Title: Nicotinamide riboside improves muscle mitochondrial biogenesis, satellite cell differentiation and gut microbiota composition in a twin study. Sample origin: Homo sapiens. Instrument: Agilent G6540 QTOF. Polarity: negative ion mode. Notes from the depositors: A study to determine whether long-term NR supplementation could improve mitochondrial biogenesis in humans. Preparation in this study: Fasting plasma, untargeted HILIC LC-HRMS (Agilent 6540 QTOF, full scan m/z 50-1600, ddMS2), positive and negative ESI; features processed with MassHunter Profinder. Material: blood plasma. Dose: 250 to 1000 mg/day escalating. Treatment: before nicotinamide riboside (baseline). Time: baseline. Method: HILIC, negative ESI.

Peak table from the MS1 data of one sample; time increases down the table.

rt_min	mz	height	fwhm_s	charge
0.63	1072.995	1.2e3	5	-
0.64	943.006	1.4e3	31	-
0.65	642.998	2.0e3	101	-
0.65	877.006	1.6e3	20	-
0.66	328.991	2.1e3	13	-
0.66	779.000	1.9e3	86	-
0.66	241.010	1.4e3	11	-
0.67	272.996	1.8e3	15	-
0.67	829.002	1.8e3	88	-
0.67	894.989	1.5e3	2	-
0.67	204.992	1.5e3	11	-
0.67	208.985	1.3e3	12	-
0.67	176.998	1.3e3	21	-
0.67	248.992	1.3e3	5	-
0.67	209.003	1.2e3	12	-
0.68	656.998	2.1e3	32	-
0.68	702.999	1.9e3	41	-
0.68	653.000	1.7e3	10	-
0.68	282.996	1.7e3	9	-
0.68	236.991	1.5e3	4	-
0.68	293.176	1.4e3	16	-
0.68	216.992	1.3e3	46	-
0.69	366.991	2.1e3	7	-
0.69	742.536	1.5e3	2	-
0.69	234.997	1.2e3	10	-
0.69	1044.998	1.2e3	10	-
0.70	212.995	1.8e3	9	-
0.70	793.001	1.8e3	89	-
0.70	867.003	1.6e3	53	-
0.70	220.986	1.3e3	12	-
0.71	94.995	1.2e3	9	-
0.72	252.988	1.6e3	10	-
0.72	895.002	1.6e3	24	-
0.75	794.538	1.5e3	9	-
0.75	1001.007	1.2e3	21	-
0.75	894.546	1.2e3	9	-
0.76	204.067	1.6e3	2	-
0.76	816.533	1.4e3	9	-
0.76	903.008	1.2e3	9	-
0.77	953.004	1.7e3	24	-
